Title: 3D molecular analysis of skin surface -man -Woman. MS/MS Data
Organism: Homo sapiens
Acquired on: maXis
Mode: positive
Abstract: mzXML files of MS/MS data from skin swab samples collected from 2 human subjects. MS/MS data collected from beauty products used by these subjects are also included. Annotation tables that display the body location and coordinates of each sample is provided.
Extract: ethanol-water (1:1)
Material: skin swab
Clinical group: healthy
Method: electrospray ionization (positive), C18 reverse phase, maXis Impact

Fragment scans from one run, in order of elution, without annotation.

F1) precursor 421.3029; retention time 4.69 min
109.097, 72
111.083, 58
127.145, 66
200.787, 67
203.072, 57
205.082, 60
206.092, 58
207.136, 66
220.238, 63
255.077, 66
261.126, 60
325.226, 60
351.185, 57
379.163, 65
388.129, 66
403.051, 76
419.207, 82
419.243, 100

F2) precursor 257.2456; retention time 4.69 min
75.032, 20
100.991, 32
165.060, 6
191.126, 50
229.947, 58
234.061, 31
237.115, 26
239.148, 29
257.247, 100

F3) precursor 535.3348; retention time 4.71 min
132.089, 35
151.077, 41
171.108, 37
202.143, 36
202.947, 43
216.201, 40
272.152, 38
283.141, 37
334.133, 35
365.280, 40
367.417, 35
398.243, 44
404.159, 37
465.765, 41
476.300, 36
511.235, 36
518.320, 74
533.307, 100

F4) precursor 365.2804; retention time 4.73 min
123.040, 6
172.791, 5
175.122, 6
175.148, 6
228.077, 7
232.177, 6
240.240, 7
250.117, 6
262.211, 5
263.213, 5
281.178, 5
307.266, 5
314.117, 6
323.187, 6
327.271, 8
347.172, 6
356.151, 7
365.278, 100

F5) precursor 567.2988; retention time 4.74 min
99.060, 31
137.054, 27
151.074, 26
177.058, 29
177.103, 30
189.093, 29
259.873, 31
277.088, 27
306.084, 29
312.071, 31
395.158, 26
433.267, 26
435.224, 37
463.307, 30
564.365, 49
565.260, 36
565.313, 62
565.372, 100

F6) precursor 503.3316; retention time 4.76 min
140.086, 85
146.094, 87
163.153, 100
307.154, 96
311.170, 84
319.676, 84
323.126, 80
343.227, 84
358.160, 93
377.247, 93
380.291, 84
451.309, 84
458.240, 93
460.159, 82
465.331, 98
486.288, 82
487.250, 87
500.892, 87

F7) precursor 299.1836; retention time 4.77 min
130.995, 9
133.091, 10
153.089, 9
163.064, 7
164.052, 9
171.118, 8
213.052, 8
223.035, 9
240.231, 47
241.122, 9
244.135, 10
255.099, 7
257.153, 8
257.240, 14
258.252, 7
275.075, 10
297.233, 8
299.182, 100

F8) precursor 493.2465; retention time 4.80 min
133.083, 18
166.087, 20
195.078, 23
217.142, 18
232.104, 20
241.227, 19
247.211, 22
287.153, 27
296.091, 18
307.189, 19
347.261, 21
384.097, 20
409.352, 19
413.109, 20
448.722, 21
487.294, 19
491.308, 32
493.240, 100

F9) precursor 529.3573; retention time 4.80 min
125.093, 46
133.085, 38
161.035, 45
183.044, 36
197.109, 43
207.099, 36
342.924, 38
375.352, 37
417.132, 36
418.258, 36
437.340, 39
438.244, 40
477.325, 40
503.712, 52
513.273, 36
527.210, 40
527.329, 67
529.354, 100

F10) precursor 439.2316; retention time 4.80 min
111.079, 17
147.125, 24
159.206, 16
163.072, 21
174.044, 15
177.116, 15
217.039, 18
217.118, 21
304.079, 19
305.072, 18
376.957, 21
383.711, 20
418.116, 18
436.234, 18
436.274, 22
437.255, 28
437.378, 18
439.231, 100

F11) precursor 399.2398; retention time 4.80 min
125.096, 100
126.101, 78
141.093, 67
166.215, 71
171.097, 59
176.069, 59
183.136, 54
207.145, 70
219.099, 56
227.130, 71
290.990, 90
293.167, 65
331.113, 68
339.062, 78
339.201, 67
349.252, 56
365.241, 81
397.254, 92

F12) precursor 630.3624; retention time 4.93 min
135.118, 35
163.120, 34
171.140, 78
172.146, 37
177.108, 66
245.147, 35
265.145, 36
267.096, 34
554.637, 36
597.851, 41
611.364, 37
619.347, 55
619.847, 36
627.271, 82
627.333, 100
627.867, 65
628.265, 68
628.359, 55

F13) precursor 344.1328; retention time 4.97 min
113.059, 83
121.097, 78
142.967, 91
153.084, 91
155.028, 85
201.142, 83
202.930, 100
231.065, 76
240.229, 96
251.074, 85
255.060, 81
263.126, 80
273.071, 89
279.149, 83
279.226, 83
325.194, 76
328.092, 80
342.276, 81

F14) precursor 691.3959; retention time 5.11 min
159.088, 11
220.120, 11
282.113, 11
290.034, 10
307.186, 11
345.235, 10
373.230, 12
378.164, 10
408.121, 15
417.176, 13
440.233, 10
463.281, 11
535.283, 10
589.588, 13
681.981, 15
688.441, 11
689.419, 11
691.388, 100

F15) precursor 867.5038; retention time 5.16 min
307.189, 12
313.134, 14
316.286, 12
317.282, 14
318.307, 13
331.203, 14
353.239, 14
495.274, 14
509.285, 15
627.260, 15
636.319, 13
642.999, 14
690.160, 12
717.423, 14
723.366, 12
793.589, 14
841.532, 16
867.492, 100

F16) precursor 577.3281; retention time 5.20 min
109.106, 32
155.098, 67
331.135, 33
357.215, 37
362.660, 38
367.218, 35
375.263, 32
429.254, 35
507.453, 33
519.371, 32
521.269, 35
533.696, 36
537.639, 33
570.341, 37
574.372, 33
574.835, 55
575.325, 47
577.329, 100

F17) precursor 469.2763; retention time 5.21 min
93.071, 36
133.088, 41
159.091, 37
171.137, 41
172.140, 36
209.111, 38
221.139, 46
223.139, 38
227.137, 38
401.374, 49
415.209, 41
423.317, 37
431.277, 48
443.199, 42
465.919, 48
467.249, 44
467.743, 49
469.269, 100

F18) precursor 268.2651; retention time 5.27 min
101.123, 20
124.116, 15
130.072, 21
135.125, 14
157.986, 21
190.128, 17
203.174, 20
205.191, 23
209.146, 19
219.108, 18
233.042, 18
247.123, 19
250.262, 27
254.143, 17
259.116, 18
265.213, 16
266.173, 12
268.263, 100

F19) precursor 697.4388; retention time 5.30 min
111.041, 56
134.083, 60
146.094, 72
153.910, 64
162.980, 59
199.167, 53
241.100, 57
291.190, 57
381.231, 52
385.126, 52
423.238, 52
426.236, 70
503.050, 53
507.129, 52
509.332, 100
524.257, 56
665.667, 57
695.413, 57

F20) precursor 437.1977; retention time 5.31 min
136.947, 23
169.899, 20
211.142, 20
232.893, 20
253.027, 25
291.071, 21
308.006, 25
339.175, 19
339.267, 16
375.436, 18
396.207, 17
405.251, 17
414.692, 17
417.017, 18
428.808, 25
435.187, 17
435.270, 27
437.194, 100

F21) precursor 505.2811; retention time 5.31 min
132.984, 30
168.055, 29
209.117, 29
239.093, 26
249.057, 27
309.111, 28
309.184, 26
317.174, 26
349.192, 31
356.147, 27
371.229, 25
383.433, 30
481.922, 34
494.273, 25
503.260, 30
503.292, 32
503.343, 86
505.277, 100

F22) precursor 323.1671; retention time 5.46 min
105.070, 50
133.058, 42
139.112, 38
168.078, 46
176.084, 35
177.081, 40
179.118, 40
230.130, 67
253.081, 51
266.208, 65
271.124, 38
283.177, 40
289.122, 43
305.232, 35
306.687, 58
321.108, 55
321.228, 45
323.166, 100

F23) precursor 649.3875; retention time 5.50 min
116.967, 55
149.133, 48
171.094, 47
247.048, 53
261.112, 70
300.159, 51
335.174, 47
337.202, 49
352.205, 55
407.284, 54
423.217, 52
476.311, 56
490.122, 54
505.324, 51
556.799, 58
612.893, 63
615.368, 65
647.385, 100

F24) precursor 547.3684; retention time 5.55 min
98.096, 23
231.056, 24
249.164, 28
276.145, 27
337.108, 23
364.207, 27
403.250, 24
426.717, 23
441.278, 27
483.269, 31
525.288, 24
527.344, 23
540.245, 29
541.309, 30
544.348, 24
545.284, 32
545.337, 60
547.364, 100

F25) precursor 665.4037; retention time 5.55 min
118.005, 59
193.043, 60
201.173, 59
218.746, 55
337.102, 55
354.103, 78
412.975, 53
430.223, 64
457.278, 60
473.376, 53
489.290, 66
518.283, 74
541.800, 58
548.361, 53
661.427, 57
663.317, 53
663.378, 100
665.406, 88

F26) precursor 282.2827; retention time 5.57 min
97.101, 30
175.061, 28
178.185, 26
216.195, 21
241.248, 13
249.051, 31
249.189, 35
252.261, 27
263.191, 26
264.193, 36
264.277, 23
265.271, 21
266.186, 33
280.218, 22
282.279, 100

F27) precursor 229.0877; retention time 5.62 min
109.099, 36
113.962, 19
115.053, 34
145.925, 42
150.129, 31
151.041, 60
152.047, 41
171.037, 38
185.118, 30
186.102, 39
195.136, 47
209.140, 37
211.122, 38
227.124, 38
227.161, 39
229.086, 100

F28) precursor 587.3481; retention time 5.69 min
109.112, 58
111.083, 55
116.056, 57
135.081, 54
171.100, 54
252.730, 52
324.295, 66
399.228, 100
415.230, 52
553.382, 57
569.338, 80
570.289, 60
575.336, 66
578.837, 66
584.010, 55
584.997, 65
585.385, 63
585.397, 77

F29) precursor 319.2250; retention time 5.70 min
96.090, 40
113.100, 38
161.126, 37
185.080, 63
199.006, 46
208.870, 26
233.109, 38
235.134, 35
245.234, 29
256.997, 35
258.283, 46
279.186, 31
281.238, 39
316.320, 28
317.094, 49
317.233, 42
317.322, 46
319.222, 100

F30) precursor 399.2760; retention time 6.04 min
149.958, 14
176.904, 16
245.274, 14
267.060, 13
273.051, 11
292.115, 17
296.294, 38
315.328, 12
337.129, 12
355.152, 11
357.146, 40
358.135, 14
364.196, 12
366.691, 15
367.176, 16
391.688, 14
397.185, 13
399.272, 100

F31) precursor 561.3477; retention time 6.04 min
153.123, 42
274.177, 42
398.294, 41
399.713, 45
418.058, 45
456.184, 41
494.715, 41
497.268, 45
506.654, 45
536.250, 52
541.341, 43
542.295, 42
553.115, 41
556.673, 50
559.330, 100
559.356, 80
559.363, 44
561.342, 87

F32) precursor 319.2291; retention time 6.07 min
96.868, 75
106.088, 75
125.100, 79
127.055, 88
215.152, 63
222.150, 74
228.104, 77
241.215, 67
257.150, 95
274.224, 74
275.128, 60
277.155, 95
299.171, 58
301.140, 98
301.209, 68
302.218, 61
303.084, 79
317.200, 100

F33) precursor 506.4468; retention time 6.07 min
99.958, 75
175.109, 69
181.127, 79
226.106, 66
278.077, 66
293.208, 69
319.217, 75
338.260, 63
351.211, 73
431.016, 70
462.155, 73
490.313, 70
493.380, 66
503.268, 67
503.333, 72
504.239, 93
504.291, 64
506.445, 100

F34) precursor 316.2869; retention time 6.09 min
106.087, 69
107.095, 43
149.065, 71
169.153, 65
181.835, 60
199.141, 74
212.974, 57
223.168, 64
237.109, 49
246.208, 48
255.147, 60
255.231, 42
298.277, 48
301.213, 57
301.234, 74
308.684, 35
313.243, 40
314.237, 100

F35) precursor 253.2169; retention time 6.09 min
110.976, 61
116.061, 52
149.129, 51
150.146, 72
153.121, 63
189.172, 100
196.097, 69
211.122, 42
217.197, 44
220.929, 52
225.126, 61
232.162, 76
251.166, 93

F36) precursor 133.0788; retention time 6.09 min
113.967, 9
116.950, 7
130.998, 8
133.076, 100

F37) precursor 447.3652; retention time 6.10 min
107.057, 42
132.004, 34
167.107, 50
187.108, 37
199.023, 34
214.079, 35
222.153, 38
283.208, 38
301.202, 41
313.807, 46
344.301, 34
349.010, 35
387.737, 35
395.258, 47
411.275, 39
445.267, 39
445.311, 100
445.373, 44

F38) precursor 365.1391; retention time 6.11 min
146.056, 6
157.074, 7
163.110, 5
165.093, 5
222.141, 7
223.011, 7
241.240, 6
284.351, 7
299.299, 5
302.135, 6
304.951, 6
305.309, 8
322.161, 6
323.226, 6
326.156, 7
327.201, 6
363.241, 12
365.136, 100

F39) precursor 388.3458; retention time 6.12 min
114.088, 10
132.105, 11
209.086, 13
209.114, 12
235.210, 11
277.102, 10
283.254, 10
284.257, 11
291.728, 11
323.176, 11
349.144, 11
366.197, 10
378.683, 13
379.206, 10
385.166, 11
386.065, 11
386.265, 12
388.342, 100

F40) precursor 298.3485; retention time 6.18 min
121.038, 13
136.026, 10
146.944, 13
176.148, 9
191.167, 11
195.145, 8
195.988, 10
209.192, 11
221.217, 12
243.200, 11
257.252, 15
259.206, 9
270.915, 12
276.255, 10
278.143, 15
283.232, 11
296.329, 10
298.347, 100

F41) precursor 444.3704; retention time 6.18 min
114.882, 24
127.082, 36
157.017, 25
159.121, 28
161.007, 34
201.148, 25
210.975, 25
289.180, 28
303.174, 36
358.149, 26
365.147, 24
367.028, 27
400.235, 27
404.174, 30
406.852, 27
412.220, 28
426.258, 28
444.366, 100

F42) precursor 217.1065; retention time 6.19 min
130.002, 23
151.935, 5
198.089, 16
198.206, 23
205.804, 18
215.257, 18
217.104, 100

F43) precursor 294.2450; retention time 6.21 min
119.082, 21
123.025, 23
139.082, 16
149.094, 14
151.113, 16
152.113, 18
160.131, 100
161.136, 20
163.143, 18
179.148, 16
180.950, 30
193.095, 26
221.234, 15
223.171, 13
241.966, 22
259.196, 15
263.294, 21
277.211, 34

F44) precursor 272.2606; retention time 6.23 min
137.131, 34
140.107, 39
149.128, 9
159.088, 29
171.063, 38
206.200, 38
213.110, 52
225.183, 38
237.222, 51
241.144, 38
254.260, 18
255.232, 70
272.262, 100

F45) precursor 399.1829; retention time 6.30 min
105.037, 33
139.096, 28
163.077, 40
173.097, 32
264.083, 32
283.262, 100
284.257, 30
290.186, 43
295.150, 30
300.163, 30
325.685, 47
339.194, 32
341.275, 30
345.905, 37
360.185, 52
387.204, 40
392.248, 48
397.155, 37

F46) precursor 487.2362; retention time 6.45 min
138.126, 4
142.941, 14
151.040, 4
173.113, 4
179.145, 5
197.098, 4
209.970, 4
215.882, 6
257.172, 5
304.162, 4
329.301, 5
364.781, 4
371.157, 4
383.266, 4
419.183, 4
460.996, 4
478.991, 5
487.231, 100

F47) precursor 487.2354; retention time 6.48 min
125.129, 11
175.101, 14
241.187, 11
254.152, 11
265.180, 12
276.761, 11
283.268, 12
347.294, 10
363.251, 14
383.165, 16
384.170, 12
407.353, 13
442.184, 16
461.270, 15
469.330, 13
484.951, 13
485.273, 12
487.230, 100

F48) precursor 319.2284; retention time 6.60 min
123.111, 67
207.213, 100
226.121, 98
229.217, 94
243.234, 69
277.864, 24
278.159, 71
281.251, 76
317.115, 59

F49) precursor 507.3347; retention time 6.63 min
165.070, 6
221.148, 5
243.133, 5
257.057, 5
279.223, 5
309.280, 6
353.224, 6
354.174, 5
359.679, 7
364.181, 6
402.866, 5
421.218, 10
434.004, 5
451.377, 6
467.156, 5
489.330, 8
505.808, 5
507.327, 100

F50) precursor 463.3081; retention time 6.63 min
133.085, 92
151.072, 92
168.145, 75
183.093, 72
187.160, 67
199.098, 74
226.753, 70
228.958, 74
278.183, 70
320.177, 100
360.857, 70
377.198, 67
411.044, 70
420.998, 69
441.721, 75
443.178, 84
454.274, 70
461.286, 75

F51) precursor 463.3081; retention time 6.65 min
96.899, 62
98.036, 67
111.039, 62
127.038, 81
140.892, 73
156.076, 62
212.858, 83
215.082, 75
222.969, 72
239.087, 69
265.057, 73
269.208, 88
317.002, 86
317.193, 64
337.155, 77
361.770, 62
397.040, 100
443.178, 80

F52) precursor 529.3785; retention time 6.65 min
124.991, 60
132.906, 58
133.087, 100
144.089, 58
245.144, 54
267.164, 52
279.206, 69
283.271, 54
285.177, 51
291.236, 51
332.204, 63
399.061, 52
403.230, 65
432.269, 57
434.307, 51
449.291, 57
509.335, 55
527.332, 93

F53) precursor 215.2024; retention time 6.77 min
141.822, 26
146.997, 71
156.073, 58
183.090, 62
195.069, 66
200.837, 45
213.139, 48
215.200, 100

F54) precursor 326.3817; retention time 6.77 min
109.936, 68
121.149, 51
149.133, 56
153.128, 100
186.227, 74
217.027, 54
243.159, 47
264.976, 74
268.261, 46
281.048, 81
283.272, 46
285.190, 74
285.277, 47
285.282, 44
285.295, 68
290.158, 75
291.193, 72
311.297, 93

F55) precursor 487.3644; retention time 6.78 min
155.082, 59
156.954, 75
180.001, 65
181.049, 70
201.998, 62
224.776, 75
227.128, 62
273.144, 58
293.211, 61
309.884, 58
315.201, 58
341.235, 65
369.265, 63
407.184, 72
421.332, 90
430.396, 62
485.340, 69
485.779, 100

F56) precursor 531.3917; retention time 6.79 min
104.988, 10
196.986, 10
213.791, 11
232.125, 10
233.072, 11
246.142, 10
270.889, 9
276.158, 12
292.343, 12
309.174, 10
387.250, 11
444.859, 10
471.676, 9
480.813, 9
513.344, 17
514.145, 11
528.636, 10
531.386, 100

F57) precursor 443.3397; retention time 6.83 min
105.028, 72
144.080, 72
167.104, 84
177.116, 100
177.869, 74
212.997, 81
233.203, 72
245.063, 82
257.249, 75
259.305, 91
309.270, 88
313.271, 79
363.122, 77
390.213, 95
407.321, 95
417.266, 96
439.332, 72
441.247, 79

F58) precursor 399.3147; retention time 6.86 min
104.992, 63
128.980, 51
189.104, 78
189.172, 97
205.127, 78
209.048, 83
251.081, 86
267.249, 75
329.370, 53
332.186, 51
338.348, 64
346.123, 80
349.296, 54
357.230, 90
369.227, 91
376.710, 100
379.233, 68
383.309, 68

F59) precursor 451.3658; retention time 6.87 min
133.085, 69
135.113, 61
190.139, 69
213.227, 67
215.181, 64
239.154, 61
257.249, 84
281.182, 64
283.174, 75
316.311, 75
325.937, 73
376.023, 63
385.176, 63
392.209, 64
392.288, 72
409.223, 100
442.307, 79
451.364, 79

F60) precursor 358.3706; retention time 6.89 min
91.054, 20
97.101, 23
119.075, 28
130.056, 20
205.806, 18
219.002, 19
229.070, 21
251.065, 22
255.137, 25
260.082, 19
261.116, 21
296.201, 28
322.339, 22
335.171, 25
340.352, 83
341.366, 34
356.289, 60
358.368, 100

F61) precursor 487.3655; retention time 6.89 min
165.024, 11
178.937, 10
193.112, 8
210.108, 11
232.125, 9
241.100, 11
287.153, 10
291.123, 8
355.288, 11
367.714, 10
385.178, 9
453.346, 13
462.177, 10
467.359, 10
485.275, 11
485.394, 11
485.811, 15
487.360, 100

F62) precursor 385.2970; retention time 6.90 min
182.020, 4
217.033, 6
217.068, 5
224.153, 3
226.097, 5
227.056, 4
245.059, 5
289.139, 3
329.698, 4
332.048, 4
342.197, 6
352.700, 5
353.269, 4
373.018, 3
375.710, 6
383.281, 4
383.363, 4
385.292, 100

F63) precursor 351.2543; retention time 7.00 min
167.939, 12
169.127, 11
195.901, 12
197.190, 9
235.970, 7
243.309, 7
247.267, 7
257.067, 7
262.985, 7
285.217, 10
291.167, 8
293.218, 8
309.324, 9
313.287, 7
331.305, 7
349.189, 7
349.259, 8
351.253, 100

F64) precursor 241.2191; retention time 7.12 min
107.088, 24
121.099, 21
125.131, 23
135.118, 27
139.112, 26
139.150, 36
141.126, 24
154.130, 20
163.155, 22
167.140, 50
178.110, 30
181.076, 25
181.138, 28
183.093, 24
199.163, 24
205.192, 100
217.124, 31
223.202, 87

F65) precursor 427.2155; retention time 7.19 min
173.081, 45
195.031, 43
205.190, 51
215.056, 48
243.862, 57
267.157, 48
270.234, 53
297.679, 44
299.271, 65
346.172, 42
347.276, 58
358.269, 49
366.269, 49
384.654, 57
385.135, 46
386.241, 57
409.312, 100
425.304, 89

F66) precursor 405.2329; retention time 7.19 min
79.995, 13
135.012, 11
234.091, 13
257.198, 13
266.186, 12
267.161, 11
325.268, 100
339.297, 12
343.677, 14
344.179, 16
345.742, 18
362.212, 14
362.302, 17
371.298, 14
380.291, 13
383.188, 11
403.134, 13
405.231, 11

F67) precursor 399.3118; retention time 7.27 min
116.071, 4
145.899, 7
191.115, 4
309.072, 4
311.293, 7
312.317, 3
339.249, 5
351.248, 4
356.260, 4
357.192, 3
358.223, 4
359.252, 3
372.953, 4
381.348, 4
392.149, 4
397.283, 10
397.369, 4
399.306, 100

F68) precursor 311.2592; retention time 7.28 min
158.993, 9
161.095, 12
180.193, 15
267.148, 11
307.926, 10
309.142, 13
309.195, 2
309.230, 11
311.255, 100

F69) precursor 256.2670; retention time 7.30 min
109.097, 60
114.028, 58
145.104, 37
151.907, 65
157.126, 70
187.059, 100
195.946, 54
200.116, 63
209.871, 70
211.064, 77
224.138, 82
229.084, 86
237.222, 82
254.165, 63

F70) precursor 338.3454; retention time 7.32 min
93.069, 14
111.085, 10
128.967, 18
135.007, 12
142.126, 17
153.010, 14
156.138, 12
163.146, 14
177.163, 14
195.169, 15
198.184, 25
212.196, 12
298.290, 14
303.310, 23
321.309, 14
336.169, 14
336.284, 11
338.344, 100

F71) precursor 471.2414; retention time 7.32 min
84.085, 10
113.095, 9
119.086, 11
142.939, 12
149.140, 12
261.215, 11
262.155, 8
263.188, 10
285.240, 9
313.299, 11
358.868, 9
451.347, 9
452.341, 9
462.184, 8
468.345, 9
468.430, 8
469.392, 10
471.236, 100

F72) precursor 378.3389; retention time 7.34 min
91.051, 6
92.066, 6
115.032, 5
133.097, 6
153.018, 5
214.222, 6
275.276, 7
285.214, 5
325.197, 5
327.185, 7
334.795, 6
339.179, 5
343.223, 7
352.966, 5
357.053, 5
360.952, 6
376.810, 6
378.335, 100

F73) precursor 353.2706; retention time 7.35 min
114.103, 28
142.116, 19
173.053, 26
196.105, 19
209.117, 18
267.099, 19
275.947, 25
283.094, 20
283.144, 24
311.151, 19
313.291, 21
314.308, 17
331.294, 25
338.289, 30
338.343, 100
346.227, 28
350.279, 18
351.202, 24

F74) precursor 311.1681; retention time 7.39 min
105.070, 9
106.071, 8
117.070, 10
118.074, 9
122.071, 9
127.152, 9
133.106, 8
135.043, 24
161.098, 17
162.097, 8
207.993, 9
211.102, 8
241.855, 8
245.231, 9
271.276, 9
282.000, 8
289.881, 9
311.165, 100
